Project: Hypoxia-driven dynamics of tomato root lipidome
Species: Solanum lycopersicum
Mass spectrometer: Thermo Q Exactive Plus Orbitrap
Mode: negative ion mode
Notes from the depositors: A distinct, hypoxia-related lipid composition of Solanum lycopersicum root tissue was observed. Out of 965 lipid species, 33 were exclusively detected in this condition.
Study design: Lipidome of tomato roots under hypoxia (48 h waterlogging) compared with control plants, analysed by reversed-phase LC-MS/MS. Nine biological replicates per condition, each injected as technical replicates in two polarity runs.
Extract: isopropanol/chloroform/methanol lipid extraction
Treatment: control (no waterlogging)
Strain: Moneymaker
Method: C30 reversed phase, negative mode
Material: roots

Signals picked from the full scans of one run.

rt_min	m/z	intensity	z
25.01	196.8539	6.1e4	-
25.04	206.8502	7.0e4	-
25.04	186.8872	5.7e4	-
25.07	589.5563	3.4e5	1
25.07	635.5622	2.2e5	1
25.07	212.8491	1.4e5	-
25.07	136.8904	1.2e5	-
25.07	209.8493	8.8e4	-
25.07	210.8483	7.8e4	-
25.07	214.8510	7.5e4	-
25.09	208.8483	6.9e4	-
25.12	721.4637	7.9e4	2
25.12	696.6513	5.3e4	-
25.15	752.6776	1.3e5	1
25.21	842.6646	6.8e4	1
25.24	859.6670	1.8e5	1
25.24	112.9977	8.4e4	-
25.26	239.0595	1.5e5	-
25.26	313.0788	1.0e5	-
25.26	165.0400	9.2e4	-
25.26	223.0281	5.9e4	-
25.29	665.5883	2.1e5	1
25.32	740.6778	8.5e4	1
25.32	158.8920	7.2e4	-
25.34	112.9459	2.0e5	-
25.37	170.8324	8.7e4	-
25.37	127.0387	8.0e4	-
25.37	333.8560	6.9e4	-
25.42	258.9008	1.6e5	-
25.42	643.1788	1.4e5	-
25.42	168.8353	5.5e4	-
25.45	113.0230	3.1e5	-
25.45	142.9278	1.9e5	-
25.45	336.8556	9.1e4	-
25.45	200.8582	9.0e4	-
25.45	163.8393	5.9e4	-
25.45	196.8783	5.6e4	-
25.48	134.8934	3.9e5	-
25.48	113.9249	3.2e5	-
25.48	118.9229	3.0e5	-
25.48	112.9976	9.4e4	-
25.50	627.5724	9.3e4	1
25.50	183.8971	8.5e4	-
25.50	280.8984	7.4e4	-
25.50	334.8549	6.7e4	-
25.50	319.8727	6.6e4	-
25.53	407.1689	1.3e5	-
25.53	197.9625	1.1e5	-
25.53	180.9723	1.1e5	-
25.53	271.0161	1.0e5	-
25.53	294.9503	8.1e4	-
25.53	241.8564	5.3e4	-
25.56	551.1989	2.8e5	1
25.56	597.1888	2.6e5	1
25.56	112.9801	2.4e5	-
25.56	437.2058	2.0e5	1
25.56	182.9878	1.4e5	-
25.56	127.0387	1.0e5	-
25.56	299.9192	9.5e4	-
25.56	251.8853	7.5e4	-
25.56	644.1809	6.8e4	-
25.56	158.8922	6.7e4	-
25.56	222.0304	5.6e4	-
25.58	885.6829	3.2e5	1
25.58	112.9875	2.1e5	-
25.58	112.9446	1.9e5	-
25.58	826.6337	7.1e4	-
25.58	874.6861	5.3e4	-
25.64	112.9976	8.4e4	-
25.66	239.0595	4.5e5	-
25.66	589.5567	3.0e5	1
25.66	313.0787	2.5e5	-
25.66	165.0399	2.1e5	-
25.66	136.8905	2.0e5	-
25.66	223.0280	1.8e5	-
25.66	635.5623	1.6e5	-
25.66	722.4716	9.4e4	2
25.72	135.8936	6.7e4	-
25.75	210.8484	1.8e5	-
25.75	214.8511	1.3e5	-
25.75	214.8460	1.0e5	-
25.75	868.6803	9.0e4	-
25.77	212.8492	2.8e5	-
25.77	209.8493	2.2e5	-
25.77	206.8503	2.0e5	-
25.77	211.8502	1.0e5	-
25.77	196.8539	7.1e4	-
25.77	174.8601	7.0e4	-
25.77	193.8542	6.0e4	-
25.77	334.8550	5.9e4	-
25.77	190.8551	5.6e4	-
25.80	113.0237	2.0e5	-
25.80	194.8532	6.0e4	-
25.80	335.8563	5.7e4	-
25.80	330.8571	5.5e4	-
25.83	643.1791	1.3e5	-
25.83	598.1914	8.3e4	-
25.83	158.8921	6.2e4	-
25.85	294.9504	1.1e5	-
25.85	287.8662	1.1e5	-
25.85	284.8672	9.3e4	-
25.85	286.8654	7.2e4	-
25.88	197.9626	3.0e5	-
25.88	899.6985	1.9e5	1
25.88	170.8324	1.3e5	-
25.88	163.8394	1.2e5	-
25.88	260.9164	1.0e5	-
25.88	280.8984	9.5e4	-
25.88	168.8353	8.5e4	-
25.88	241.8564	7.6e4	-
25.88	154.9727	7.6e4	-
25.88	195.0245	6.8e4	-
25.88	243.8534	6.2e4	-
25.88	172.8296	6.2e4	-
25.88	190.8587	5.9e4	-
25.88	192.8559	5.7e4	-
25.88	173.8682	5.6e4	-
25.91	165.8364	1.2e5	-
25.91	340.8597	6.0e4	-
25.94	887.6986	4.1e5	1
25.94	856.6807	9.6e4	-
25.99	239.0596	1.8e5	-
25.99	313.0789	1.6e5	-
25.99	165.0399	1.3e5	-
25.99	111.0074	7.6e4	-
25.99	223.0281	7.5e4	-
26.02	112.9803	2.3e5	-
26.02	271.0162	1.8e5	-
26.02	319.8728	5.9e4	-
26.04	551.1990	3.5e5	1
26.04	112.9803	2.7e5	-
26.04	597.1889	2.2e5	-
26.04	112.9455	2.2e5	-
26.04	251.8853	7.0e4	-
26.07	145.9225	3.6e5	-
26.07	112.9976	9.0e4	-
26.07	438.2096	7.1e4	-
26.15	113.0229	2.7e5	-
26.20	882.6961	1.1e5	-
26.23	208.8483	1.5e5	-
26.28	913.7144	3.8e5	1
26.28	239.0596	1.4e5	-
26.28	165.0399	1.2e5	-
26.28	313.0786	1.0e5	-
26.28	655.6039	1.0e5	1
26.31	215.0921	5.3e4	-
26.39	437.2059	1.8e5	-
26.39	643.1786	9.8e4	1
26.45	294.9504	9.7e4	-
26.47	180.9723	5.3e5	-
26.47	154.9727	3.1e5	-
26.47	163.8393	2.8e5	-
26.47	195.0244	2.6e5	-
26.47	170.8324	2.5e5	-
26.47	165.8364	2.4e5	-
26.47	261.9142	2.2e5	-
26.47	241.8564	1.9e5	-
26.47	168.8353	1.9e5	-
26.47	183.8971	1.5e5	-
26.47	264.9345	1.4e5	-
26.47	280.8985	1.4e5	-
26.47	173.8682	1.3e5	-
26.47	172.8292	1.3e5	-
26.47	246.8524	1.1e5	-
26.47	243.8535	1.1e5	-
26.47	251.8853	1.1e5	-
26.47	319.8727	1.0e5	-
26.47	293.0493	9.0e4	-
26.47	129.8780	9.0e4	-
26.47	320.0600	8.6e4	-
26.47	329.9017	8.0e4	-
26.47	175.8653	7.5e4	-
26.47	397.8892	6.8e4	-
26.47	192.8556	6.4e4	-
26.47	139.9069	6.1e4	-
26.47	131.8751	5.3e4	-
26.50	167.8334	6.5e4	-
26.53	239.0596	2.9e5	-
26.53	313.0788	2.2e5	-
26.53	165.0400	2.0e5	-
26.53	223.0280	1.2e5	-
26.55	195.8102	6.9e4	-
26.58	113.0229	2.4e5	-
26.58	913.7142	1.8e5	1
26.61	197.8072	7.9e4	-
26.64	330.8570	5.6e4	-
26.66	407.1689	1.6e5	-
26.66	643.1787	6.4e4	-
26.74	239.0596	2.3e5	-
26.74	313.0788	1.8e5	-
26.74	165.0399	1.2e5	-
26.74	223.0280	8.7e4	-
26.74	748.6163	6.3e4	1
26.77	927.7299	2.6e5	1
26.80	669.6198	8.2e4	1
26.85	113.0229	2.8e5	-
26.85	915.7298	2.1e5	1
26.88	112.9804	2.5e5	-
26.93	193.8787	7.0e4	-
26.96	927.7298	1.5e5	1
27.01	320.0599	8.1e4	-
27.04	180.9722	4.6e5	-
27.04	154.9726	3.2e5	-
27.04	163.8393	3.1e5	-
27.04	195.0244	2.8e5	-
27.04	165.8364	2.8e5	-
27.04	168.8353	2.1e5	-
27.04	241.8563	1.8e5	-
27.04	280.8984	1.5e5	-
27.04	264.9345	1.1e5	-
27.04	293.0493	9.5e4	-
27.04	190.8586	9.4e4	-
27.04	314.0972	9.1e4	-
27.04	173.8683	8.4e4	-
27.04	129.8781	7.8e4	-
27.04	167.8333	7.5e4	-
27.04	131.8751	5.9e4	-
27.04	175.8654	5.6e4	-
27.04	168.0293	5.3e4	-
27.07	144.0267	8.5e4	-
27.07	129.9745	8.4e4	-
27.07	190.9277	7.8e4	-
27.07	174.8281	5.9e4	-
27.10	239.0596	3.3e5	-
27.10	313.0787	2.0e5	-
27.10	165.0399	1.5e5	-
27.10	223.0280	1.3e5	-
27.15	112.9459	1.7e5	-
27.15	113.0240	1.2e5	-
27.15	112.9977	8.3e4	-
27.18	915.7301	3.0e5	1
27.18	127.0024	5.8e4	-
27.23	929.7457	1.4e5	-
27.26	239.0596	2.4e5	-
27.26	313.0788	1.8e5	-
27.26	165.0399	1.3e5	-
27.26	173.8682	5.8e4	-
27.37	112.9447	1.9e5	-
27.39	112.9809	2.1e5	-
27.39	227.9815	7.8e4	-
27.42	697.6508	8.3e4	-
27.50	929.7454	2.3e5	1
27.50	248.8494	1.4e5	-
27.50	264.9345	1.3e5	-
27.50	250.8471	9.4e4	-
27.50	112.9976	7.1e4	-
27.53	239.0596	2.9e5	-
27.53	313.0788	1.9e5	-
27.53	165.0400	1.3e5	-
27.53	246.8524	1.1e5	-
27.53	223.0281	1.0e5	-
27.67	313.0787	1.4e5	-
27.69	384.9355	1.6e5	-
27.69	250.9647	7.3e4	-
27.72	112.9976	8.4e4	-
27.83	943.7608	3.8e5	1
27.85	112.9457	2.0e5	-
27.88	957.7766	4.1e5	1
27.91	112.9802	2.4e5	-
27.91	319.8728	1.9e5	-
27.91	112.9976	7.7e4	-
27.96	969.7764	5.2e5	1
28.04	112.9975	7.2e4	-
28.07	117.9350	2.9e5	-
28.07	321.8698	6.3e4	-
28.10	983.7921	1.7e5	1
28.13	397.8889	7.2e4	-
28.23	112.9975	8.6e4	-
28.32	116.9195	3.4e5	-
28.34	146.9224	1.0e5	-
28.37	112.9809	2.3e5	-
28.37	997.8080	1.1e5	1
28.40	113.0230	2.8e5	-
28.40	112.9802	2.5e5	-
28.40	112.9462	1.7e5	-
28.40	112.9975	9.0e4	-
28.42	985.8082	1.4e5	-
28.53	112.9448	2.0e5	-
28.53	313.2387	1.6e5	-
28.53	112.9977	8.1e4	-
28.53	248.8313	5.9e4	-
28.56	146.9224	9.8e4	-
28.59	314.0972	1.1e5	-
28.61	163.8393	2.8e5	-
28.61	226.9628	5.4e4	-
28.61	224.9990	5.3e4	-
28.64	249.0867	7.0e4	-
28.69	767.7289	7.6e4	-
28.75	112.9904	9.8e4	-
28.75	112.9977	7.7e4	-
28.86	249.0896	8.1e4	-
28.86	272.0196	7.8e4	-
28.86	417.2298	5.9e4	-
28.88	160.8917	5.0e5	-
28.88	194.8775	4.9e5	-
28.88	184.8890	4.8e5	1
28.88	156.8938	4.8e5	-
28.88	117.9350	4.7e5	-
28.88	264.9345	4.6e5	-
28.88	159.8929	4.4e5	-
28.88	146.9648	4.2e5	-
28.88	193.8788	4.0e5	-
28.88	190.8795	3.9e5	-
28.88	241.8563	3.9e5	-
28.88	294.9504	3.8e5	-
28.88	359.1898	3.6e5	1
28.88	473.1826	3.6e5	1
28.88	189.8882	3.5e5	-
28.88	500.2017	3.5e5	-
28.88	192.8897	3.5e5	-
28.88	170.9433	3.5e5	-
28.88	161.8930	3.4e5	-
28.88	178.8582	3.3e5	-
28.88	164.8881	3.2e5	-
28.88	136.8905	3.1e5	-
28.88	198.8803	3.1e5	-
28.88	195.8788	3.0e5	-
28.88	118.9229	3.0e5	-
28.88	172.8291	3.0e5	-
28.88	164.8944	2.6e5	-
28.88	158.8922	2.6e5	-
28.88	182.8608	2.5e5	-
28.88	192.8779	2.5e5	1
28.88	161.8885	2.5e5	-
28.88	216.8481	2.3e5	-
28.88	243.8535	2.3e5	-
28.88	213.8466	2.2e5	-
28.88	179.8595	2.2e5	-
28.88	158.8894	2.2e5	-
28.88	519.1724	2.1e5	1
28.88	320.0600	1.9e5	-
28.88	194.8826	1.9e5	-
28.88	167.8333	1.8e5	-
28.88	182.8558	1.8e5	-
28.88	124.9901	1.7e5	-
28.88	293.0493	1.7e5	-
28.88	286.0271	1.6e5	-
28.88	173.8683	1.6e5	-
28.88	258.8757	1.5e5	-
28.88	248.9737	1.5e5	-
28.88	129.8780	1.4e5	-
28.88	191.8830	1.3e5	-
28.88	190.8586	1.3e5	-
28.88	397.1633	1.3e5	-
28.88	386.2086	1.3e5	-
28.88	174.8279	1.3e5	-
28.88	160.9174	1.3e5	-
28.88	119.9457	1.2e5	-
28.88	285.0317	1.2e5	-
28.88	166.8902	1.2e5	-
28.88	160.8879	1.2e5	-
28.88	256.8749	1.1e5	-
28.88	103.9751	1.1e5	-
28.88	248.9710	1.1e5	-
28.88	192.8819	1.1e5	-
28.88	175.8653	1.1e5	-
28.88	146.8974	1.0e5	-
28.88	179.8559	9.8e4	-
28.88	336.8556	9.5e4	-
28.88	150.8886	9.0e4	-
28.88	422.1858	8.9e4	-
28.88	140.8987	8.7e4	-
28.88	643.1788	8.6e4	-
28.88	118.9352	8.5e4	-
28.88	100.9447	7.9e4	-
28.88	243.9529	7.9e4	-
28.88	260.8777	7.9e4	-
28.88	161.8847	7.5e4	-
28.88	260.9662	7.4e4	-
28.88	334.8552	7.3e4	-
28.88	335.8563	7.2e4	-
28.88	121.9427	6.8e4	-
28.88	213.9367	6.8e4	-
28.88	181.8564	6.5e4	-
28.88	131.8751	6.5e4	-
28.88	176.9124	5.8e4	-
28.88	164.8385	5.7e4	-
28.88	229.9369	5.7e4	-
28.88	148.8995	5.3e4	-
28.88	248.9430	5.3e4	-
28.91	280.8984	5.1e5	1
28.91	168.8353	4.1e5	-
28.91	174.8601	3.9e5	-
28.91	177.8592	3.3e5	-
28.91	144.0267	3.2e5	-
28.91	228.9055	2.4e5	-
28.91	156.9800	2.4e5	-
28.91	176.8581	2.3e5	-
28.91	162.8874	2.3e5	-
28.91	129.9746	1.9e5	-
28.91	255.8222	1.8e5	-
28.91	211.8457	1.6e5	-
28.91	213.9102	1.5e5	-
28.91	257.8190	1.5e5	-
28.91	395.1662	1.4e5	-
28.91	483.1958	1.3e5	-
28.91	583.1365	1.3e5	-
28.91	180.8550	1.2e5	-
28.91	234.9237	1.1e5	-
28.91	172.9404	1.1e5	-
